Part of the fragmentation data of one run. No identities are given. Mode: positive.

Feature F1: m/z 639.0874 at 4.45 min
80.054:19 89.058:82 102.064:18 124.080:36 133.083:100 146.091:37 177.109:39 188.099:18 221.133:25 265.158:19

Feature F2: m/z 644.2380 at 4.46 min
80.053:15 87.042:18 89.057:76 102.067:28 124.078:39 133.084:100 146.092:36 177.109:44 188.100:17 221.132:20

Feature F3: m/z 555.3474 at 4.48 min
89.059:70 102.066:49 124.079:26 133.085:100 155.101:23 188.099:20 279.818:20 355.258:56 356.256:19 413.237:27

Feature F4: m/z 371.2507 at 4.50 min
186.956:7 195.136:7 197.038:7 265.033:10 271.177:14 301.207:7 353.241:19 355.260:7 356.989:8 371.251:100

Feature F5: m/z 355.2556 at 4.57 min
121.098:9 147.114:10 157.098:11 199.147:10 227.173:8 241.188:13 245.151:15 254.195:11 319.240:8 355.257:100

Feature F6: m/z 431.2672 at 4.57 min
113.055:5 134.008:5 173.126:5 257.221:5 340.919:7 359.146:7 369.684:5 398.056:6 411.361:5 431.269:100

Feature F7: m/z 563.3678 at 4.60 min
89.058:12 124.083:5 133.078:6 137.061:3 146.090:6 177.107:10 282.749:4 360.865:3 553.803:4 563.365:100

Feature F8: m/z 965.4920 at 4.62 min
275.297:5 331.095:14 332.095:5 415.102:7 445.121:9 507.118:8 508.115:6 936.102:7 962.984:5 965.489:100

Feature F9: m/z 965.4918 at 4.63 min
213.146:5 263.038:7 331.095:9 445.115:14 507.120:20 508.126:6 597.031:6 781.580:5 832.622:5 965.485:100

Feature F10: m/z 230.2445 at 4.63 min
124.991:6 157.014:7 163.148:7 186.120:9 210.916:8 212.235:7 213.243:11 230.244:100

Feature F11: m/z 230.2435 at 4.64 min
105.027:7 175.031:6 177.017:6 204.932:6 206.093:9 209.110:7 215.965:6 221.025:16 223.021:6 230.243:100

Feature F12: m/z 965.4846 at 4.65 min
125.029:8 283.164:10 331.092:9 423.482:8 459.030:9 507.130:30 793.483:10 866.169:11 961.719:9 965.484:100

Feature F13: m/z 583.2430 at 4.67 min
89.061:12 111.071:13 133.085:20 146.088:11 168.107:10 177.107:16 199.013:10 265.151:10 297.122:19 583.246:100

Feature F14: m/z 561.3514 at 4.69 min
89.060:23 124.081:16 133.083:23 134.087:25 146.094:19 155.099:17 177.107:18 190.121:15 232.132:18 561.352:100

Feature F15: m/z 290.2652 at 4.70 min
85.101:8 88.069:12 140.036:10 177.005:8 189.028:9 203.937:8 221.985:9 242.241:23 243.248:11 290.264:100

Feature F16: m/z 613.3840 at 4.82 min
89.056:22 127.106:12 131.082:11 133.085:19 168.108:17 177.110:38 243.133:15 365.317:17 383.323:100 384.332:32

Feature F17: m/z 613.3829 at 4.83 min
89.058:15 127.112:21 133.083:21 141.016:15 177.109:14 365.314:49 366.322:16 383.322:100 384.326:25 401.332:33

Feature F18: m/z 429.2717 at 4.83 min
180.015:7 200.959:7 219.011:6 242.902:6 383.149:7 387.152:7 393.973:12 398.146:7 416.931:6 429.277:100

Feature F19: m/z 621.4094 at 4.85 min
212.911:13 245.930:13 247.928:9 331.944:8 393.963:16 413.971:12 475.983:8 477.986:9 539.991:21 621.407:100

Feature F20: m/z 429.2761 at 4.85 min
109.099:17 213.064:8 252.087:8 255.197:9 266.021:9 300.888:9 339.124:10 344.887:8 414.104:8 429.274:100

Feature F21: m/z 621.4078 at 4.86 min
245.935:15 246.917:8 331.949:11 393.962:12 413.970:9 475.981:8 477.977:12 539.995:20 558.011:13 621.408:100

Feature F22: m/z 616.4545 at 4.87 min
245.938:51 246.920:84 254.136:66 254.924:78 274.934:85 383.329:61 393.966:55 496.550:56 539.997:100 616.457:55

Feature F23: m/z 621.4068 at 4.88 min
245.933:9 287.938:7 309.945:8 331.950:9 373.957:6 393.964:8 477.980:10 539.993:14 558.002:10 621.407:100

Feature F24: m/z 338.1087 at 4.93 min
113.028:60 141.022:53 176.034:55 184.063:64 254.995:51 256.958:64 270.926:51 290.874:53 295.936:100 319.015:51

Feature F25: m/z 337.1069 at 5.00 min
117.988:82 186.920:76 197.999:76 214.017:100 229.938:82 276.081:94 277.167:88 321.194:97 332.214:79 335.290:79

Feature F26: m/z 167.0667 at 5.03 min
84.958:100 95.036:9 102.970:37 124.088:26 125.987:10 139.019:10 143.993:31 150.057:9 158.017:9 162.007:27

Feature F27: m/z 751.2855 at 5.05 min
102.071:17 222.138:15 243.106:14 437.186:100 438.189:14 626.912:11 646.008:11 680.553:15 702.973:14 708.000:14

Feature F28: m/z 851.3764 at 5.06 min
161.062:9 219.009:11 411.969:9 437.139:19 437.188:100 438.186:15 537.218:13 576.058:10 624.997:10 831.016:10

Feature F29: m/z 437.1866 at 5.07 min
120.090:3 153.056:3 232.908:3 295.696:4 309.987:3 339.229:5 348.963:5 376.119:3 390.894:3 437.187:100

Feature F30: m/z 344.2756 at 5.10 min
85.027:21 95.012:9 163.079:10 180.929:8 223.162:8 286.197:10 293.969:9 325.252:9 342.261:9 344.274:100

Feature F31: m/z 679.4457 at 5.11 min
102.065:25 161.054:11 360.784:15 394.483:16 441.955:14 467.686:12 489.777:12 566.711:13 599.903:13 679.456:100

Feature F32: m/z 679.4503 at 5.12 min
121.099:6 133.085:11 177.109:10 207.005:5 286.001:6 358.714:7 420.514:8 584.226:5 629.896:10 679.450:100

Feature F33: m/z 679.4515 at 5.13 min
102.063:3 107.067:4 557.050:4 621.614:4 640.288:4 647.696:4 648.122:4 676.336:4 677.540:5 679.452:100

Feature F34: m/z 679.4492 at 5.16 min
166.087:3 222.786:2 309.167:2 417.258:2 536.498:2 537.471:2 539.526:3 541.626:2 558.900:2 679.451:100

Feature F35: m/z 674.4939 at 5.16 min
118.095:60 163.950:55 177.113:55 199.099:62 326.305:62 371.216:59 373.046:62 537.475:62 625.623:86 674.495:100

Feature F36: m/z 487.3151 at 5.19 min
90.975:15 118.995:9 127.037:9 162.986:8 180.005:9 255.202:9 340.221:9 439.860:12 451.993:12 487.315:100

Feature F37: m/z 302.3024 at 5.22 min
106.047:8 206.979:8 219.023:8 229.163:10 231.957:8 243.077:9 280.928:10 281.993:8 287.196:8 302.299:100

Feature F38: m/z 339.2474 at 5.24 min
96.928:9 189.127:8 194.900:9 209.949:10 217.815:8 232.925:8 267.877:12 314.036:8 337.103:100 339.247:17

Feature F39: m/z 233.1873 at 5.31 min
119.051:10 151.112:10 187.101:10 189.112:10 217.088:10 217.160:19 218.155:12 222.974:13 227.104:10 233.187:100

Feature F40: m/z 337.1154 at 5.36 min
84.957:61 133.062:73 141.998:57 183.127:61 221.108:52 251.105:100 253.851:59 300.016:77 301.147:82 318.670:61

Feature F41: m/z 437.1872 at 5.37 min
279.089:7 280.268:8 299.263:13 333.017:7 343.972:6 368.888:6 392.195:7 416.683:7 435.262:9 437.186:100

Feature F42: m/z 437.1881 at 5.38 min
85.028:8 140.069:9 192.945:9 193.000:7 224.967:9 299.248:23 340.978:7 344.730:9 360.000:8 437.188:100

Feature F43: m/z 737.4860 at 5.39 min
215.125:8 297.017:7 460.800:8 461.957:10 595.012:8 645.560:12 646.975:9 692.961:8 734.541:8 737.487:100

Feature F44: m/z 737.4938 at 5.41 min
113.094:2 136.901:2 142.945:2 211.134:2 244.871:3 424.397:2 557.195:2 635.084:3 659.024:3 737.492:100

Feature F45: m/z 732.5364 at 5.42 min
140.998:73 227.112:76 233.007:76 237.013:62 243.149:82 296.935:64 322.857:84 371.960:80 680.727:73 732.541:100

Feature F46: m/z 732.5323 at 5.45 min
117.091:41 121.102:36 124.075:49 133.088:48 184.066:45 311.197:42 416.775:37 507.078:46 612.259:37 732.538:100

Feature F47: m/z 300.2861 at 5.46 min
95.083:5 97.121:7 121.099:8 211.209:5 252.266:5 264.266:10 282.222:5 282.276:100 283.280:25 300.287:8

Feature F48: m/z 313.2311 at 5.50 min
85.064:3 94.075:3 141.122:3 149.058:12 150.062:3 250.115:3 266.882:2 277.207:2 311.250:4 313.229:100

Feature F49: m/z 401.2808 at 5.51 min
105.056:10 125.029:11 145.998:12 251.041:16 356.735:11 367.295:11 377.008:15 384.307:24 399.297:11 401.282:100

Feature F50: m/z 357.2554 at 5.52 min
79.052:9 83.086:9 217.038:9 232.924:7 248.007:8 315.137:8 336.388:9 340.098:9 355.285:9 357.258:100

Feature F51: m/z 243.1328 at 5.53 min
85.100:5 115.997:4 125.096:5 134.014:5 157.024:4 160.994:7 178.891:4 220.022:7 220.986:5 243.134:100

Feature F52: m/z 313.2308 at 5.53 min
137.092:4 145.102:5 149.057:16 153.122:5 172.948:4 181.023:4 193.155:4 210.963:4 245.072:4 313.233:100

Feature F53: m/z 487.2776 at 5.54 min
136.064:7 162.115:11 264.952:7 306.146:8 320.118:12 349.057:8 397.966:8 398.902:7 425.933:7 487.282:100

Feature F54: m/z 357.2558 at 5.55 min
134.010:5 151.110:10 176.923:6 179.147:7 206.070:7 314.825:10 338.297:10 353.106:7 355.269:6 357.257:100

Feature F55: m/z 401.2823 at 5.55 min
83.064:7 213.055:11 243.051:6 306.274:11 340.230:8 364.132:8 383.022:6 384.306:15 399.176:7 401.283:100

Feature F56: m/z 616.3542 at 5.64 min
188.080:14 207.006:11 212.911:11 274.929:14 286.067:100 287.942:17 313.269:20 321.050:16 438.360:11 539.996:20

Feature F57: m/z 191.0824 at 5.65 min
94.070:7 140.042:8 161.064:8 167.944:6 168.957:7 181.046:4 189.068:7 191.085:100

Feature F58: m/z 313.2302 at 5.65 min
136.968:8 141.904:7 149.059:47 166.119:7 216.142:8 231.039:8 237.184:7 243.140:6 277.971:8 313.232:100

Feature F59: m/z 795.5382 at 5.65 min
157.027:6 184.076:13 187.017:5 342.699:7 445.532:6 538.514:6 576.118:5 594.231:6 792.763:8 795.529:100

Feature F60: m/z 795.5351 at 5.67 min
204.079:4 398.852:5 437.106:4 611.503:4 623.298:4 691.416:4 695.982:4 712.011:4 750.963:5 795.531:100

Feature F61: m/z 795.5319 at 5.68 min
270.895:3 322.989:3 353.958:3 470.542:2 511.236:2 677.630:3 792.060:3 792.405:5 793.603:3 795.535:100

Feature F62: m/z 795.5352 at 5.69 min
124.079:2 252.270:2 303.161:2 305.182:2 614.110:2 628.201:2 642.977:2 767.545:2 778.370:3 795.536:100

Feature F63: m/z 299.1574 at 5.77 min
110.096:23 180.072:18 190.124:17 225.972:18 266.921:19 270.276:38 281.256:19 282.273:49 297.266:22 299.158:100

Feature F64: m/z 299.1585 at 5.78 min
141.950:11 165.126:11 180.229:12 217.011:11 226.120:12 270.272:15 282.275:21 283.280:13 284.292:16 299.157:100

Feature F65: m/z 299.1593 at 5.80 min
85.064:10 221.755:11 247.017:14 254.274:16 270.274:29 277.088:9 280.918:9 282.270:24 283.290:14 299.160:100

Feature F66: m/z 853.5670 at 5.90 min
102.066:9 173.020:8 343.145:9 360.842:7 520.901:8 651.544:10 803.867:9 820.669:8 850.563:9 853.573:100

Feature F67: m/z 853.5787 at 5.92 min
154.928:5 179.009:5 368.154:7 569.944:7 605.770:6 788.703:6 811.942:7 823.446:6 850.636:7 853.570:100

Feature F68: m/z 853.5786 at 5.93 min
140.072:4 175.127:4 255.102:4 357.124:3 416.655:4 625.972:5 673.417:3 825.811:4 851.325:6 853.575:100

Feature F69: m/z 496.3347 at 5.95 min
155.010:21 184.074:100 313.275:21 314.039:11 315.099:12 315.279:11 340.226:11 364.042:13 475.138:11 496.333:57

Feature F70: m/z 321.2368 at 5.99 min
83.082:7 97.089:7 153.021:8 178.997:7 205.013:7 211.167:7 228.972:11 245.226:6 259.162:6 321.236:100

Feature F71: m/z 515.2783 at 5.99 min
210.119:7 211.207:7 242.290:7 265.992:7 285.235:6 403.202:6 447.288:7 454.248:6 469.272:20 515.279:100

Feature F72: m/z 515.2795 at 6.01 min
136.932:100 156.065:78 266.939:78 337.198:83 390.065:75 415.224:81 418.452:83 451.925:78 459.155:78 492.726:83

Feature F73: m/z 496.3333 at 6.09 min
86.095:13 104.106:12 124.123:6 155.106:6 184.072:75 223.077:7 250.855:6 266.991:6 410.004:6 496.335:100

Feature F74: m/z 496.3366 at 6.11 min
104.106:15 124.999:8 184.072:52 185.078:5 186.080:4 313.275:10 471.392:2 478.331:8 488.123:2 496.335:100

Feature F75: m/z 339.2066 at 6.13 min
86.032:5 224.935:6 227.078:13 252.002:5 275.153:7 283.152:13 317.195:5 337.005:6 337.102:100 339.206:12

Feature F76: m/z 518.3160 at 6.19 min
104.104:43 104.122:7 184.072:10 313.272:9 318.674:8 459.166:12 459.243:50 460.247:9 515.309:19 518.319:100

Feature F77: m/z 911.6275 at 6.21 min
104.107:10 184.071:8 316.813:8 316.994:6 398.210:7 703.109:7 773.084:8 843.385:6 887.630:7 911.627:100

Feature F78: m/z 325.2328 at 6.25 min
126.031:10 127.998:9 231.155:11 263.161:13 276.143:9 295.196:13 298.142:9 311.289:11 323.252:10 325.231:100

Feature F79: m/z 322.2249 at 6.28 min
112.028:56 131.000:15 167.022:9 211.203:11 217.128:77 223.048:30 226.134:16 285.169:14 303.183:41 322.223:100

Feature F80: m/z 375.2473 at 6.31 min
149.074:7 173.956:10 181.161:6 189.078:7 195.100:7 255.128:7 271.097:10 281.165:7 339.677:10 375.249:100

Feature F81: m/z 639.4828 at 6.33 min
339.217:82 340.222:23 341.211:12 343.211:8 357.227:94 358.232:15 363.248:8 375.242:30 376.236:12 639.480:100

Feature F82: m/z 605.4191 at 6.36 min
118.084:7 237.160:11 272.059:7 345.405:7 353.043:7 438.651:8 458.151:7 535.207:8 597.811:11 605.417:100

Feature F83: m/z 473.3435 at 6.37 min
112.028:2 300.986:3 301.180:3 322.229:10 330.923:2 341.124:3 345.235:6 425.040:5 471.395:4 473.342:100

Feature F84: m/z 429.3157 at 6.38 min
137.136:7 147.054:5 184.072:5 254.125:5 303.184:9 322.191:5 327.180:5 387.200:11 414.292:7 429.316:100

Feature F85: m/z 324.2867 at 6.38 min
123.117:54 192.942:48 244.102:48 247.236:54 266.107:65 299.161:100 310.313:83 322.176:69 322.233:54 324.283:67

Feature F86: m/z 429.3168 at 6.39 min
85.025:3 103.035:3 192.120:3 270.161:3 303.178:5 340.238:3 365.744:3 402.095:3 427.313:4 429.317:100

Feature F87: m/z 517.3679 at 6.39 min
235.089:9 246.910:8 288.948:8 375.658:8 389.010:7 396.955:8 432.776:8 459.244:10 515.238:9 517.367:100

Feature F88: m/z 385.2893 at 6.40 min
286.085:6 303.853:4 326.227:4 336.887:7 353.722:4 354.876:5 357.204:4 362.124:8 375.762:7 385.291:100

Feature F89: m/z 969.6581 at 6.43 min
487.152:11 592.253:10 734.958:10 736.000:10 832.495:12 880.118:10 887.951:10 956.204:12 967.371:12 969.672:100

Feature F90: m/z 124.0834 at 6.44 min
97.029:9 102.968:5 124.086:100

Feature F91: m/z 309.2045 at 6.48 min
150.968:91 179.047:95 240.011:77 265.126:77 276.932:100 284.949:82 300.941:86 307.250:95

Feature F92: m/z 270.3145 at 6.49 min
82.944:4 162.842:3 186.066:4 192.933:3 221.010:3 246.099:6 248.033:3 254.250:3 255.154:4 270.312:100

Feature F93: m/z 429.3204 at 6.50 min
90.977:9 144.102:12 169.054:9 177.118:9 226.950:16 235.968:9 312.953:12 329.178:10 388.265:10 429.318:100

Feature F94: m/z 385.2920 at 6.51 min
137.062:11 194.033:7 203.104:9 211.136:9 237.120:7 248.943:7 334.842:9 356.211:7 375.281:8 385.288:100

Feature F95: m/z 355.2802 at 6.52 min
140.147:8 148.996:7 184.074:10 203.055:8 251.113:7 269.229:8 313.296:10 331.289:14 353.263:11 355.277:100

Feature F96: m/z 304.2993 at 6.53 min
80.049:7 100.994:10 171.015:8 174.028:7 216.889:7 264.962:9 266.840:7 269.001:9 288.121:9 304.297:100

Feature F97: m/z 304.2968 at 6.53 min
154.945:5 166.085:7 208.050:7 228.967:7 255.005:7 261.038:7 273.050:9 276.944:7 285.238:6 304.300:100

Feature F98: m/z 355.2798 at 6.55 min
122.090:9 171.122:9 183.060:12 206.816:11 215.016:9 229.949:11 309.921:10 331.184:9 331.294:13 355.279:100

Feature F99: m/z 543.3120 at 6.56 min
142.022:7 177.073:6 203.003:5 223.973:7 303.910:7 497.300:18 536.391:5 540.526:7 541.339:5 543.310:100

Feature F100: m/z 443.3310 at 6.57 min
81.069:8 112.074:8 134.020:11 161.014:9 232.134:14 255.038:9 373.761:9 423.716:8 440.119:9 443.333:100

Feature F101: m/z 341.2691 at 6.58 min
83.086:7 85.031:9 96.081:9 161.017:9 163.079:9 199.151:7 223.078:8 296.302:8 296.952:10 341.265:100

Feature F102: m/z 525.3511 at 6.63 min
106.048:16 184.071:16 244.140:15 341.305:100 341.804:12 342.304:25 421.272:22 488.023:11 522.362:12 525.354:54

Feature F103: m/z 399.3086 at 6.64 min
101.071:3 169.084:3 181.007:4 230.091:3 258.003:3 311.307:3 345.171:4 355.220:3 368.258:5 399.307:100

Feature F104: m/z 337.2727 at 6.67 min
81.069:14 83.083:7 127.139:7 163.148:7 229.101:7 263.239:18 270.856:8 285.093:8 335.157:7 337.269:100

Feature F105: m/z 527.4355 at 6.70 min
88.043:36 89.059:85 133.088:42 184.074:44 327.200:95 328.200:59 341.307:100 342.309:46 525.354:33 527.434:55

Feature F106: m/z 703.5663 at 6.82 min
124.941:4 184.039:4 184.074:100 188.102:6 401.426:5 529.273:6 566.544:5 578.557:5 673.359:5 703.573:35

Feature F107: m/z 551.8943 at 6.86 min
117.090:100 195.006:29 206.892:34 244.165:30 302.209:37 343.960:31 367.166:44 388.167:37 410.230:47 549.306:43

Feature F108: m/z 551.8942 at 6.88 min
99.086:85 117.094:100 175.135:60 233.181:60 455.261:49 490.191:56 496.808:60 507.863:51 549.321:64 549.568:58

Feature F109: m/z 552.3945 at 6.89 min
173.126:37 244.031:33 244.166:100 288.917:37 292.944:57 311.270:59 430.290:32 505.427:37 537.538:32 548.281:42

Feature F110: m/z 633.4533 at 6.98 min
177.112:7 184.078:7 195.004:10 203.116:7 289.111:7 295.211:7 383.323:7 500.980:7 600.047:8 633.458:100

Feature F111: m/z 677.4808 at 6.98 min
89.062:8 98.984:8 184.068:11 317.055:7 326.309:6 455.295:6 537.485:18 538.511:26 539.519:9 677.479:100

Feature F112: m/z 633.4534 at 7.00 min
292.111:3 331.208:3 350.103:3 378.408:3 382.187:4 570.583:3 573.929:3 595.481:5 631.413:3 633.454:100

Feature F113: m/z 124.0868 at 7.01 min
123.076:5 123.096:3 124.037:12 124.087:100

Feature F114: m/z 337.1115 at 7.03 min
81.076:100 111.116:76 199.205:73 221.062:73 246.990:65 258.902:78 268.260:65 319.080:92 321.320:76 335.174:68

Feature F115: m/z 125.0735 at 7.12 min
84.047:38 108.042:30 125.071:100

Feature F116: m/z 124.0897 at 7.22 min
83.059:2 84.959:3 124.088:100

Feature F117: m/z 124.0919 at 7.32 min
84.047:100 84.961:59

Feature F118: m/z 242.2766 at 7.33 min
85.102:100 182.970:26 183.116:22 199.130:34

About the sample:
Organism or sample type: Homo sapiens
Instrument: impact
Method: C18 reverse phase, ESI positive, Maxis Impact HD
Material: feces
Extract: ethanol-water (9:1)
Clinical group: healthy
Time: day 24
Study: Malawi Legume Study
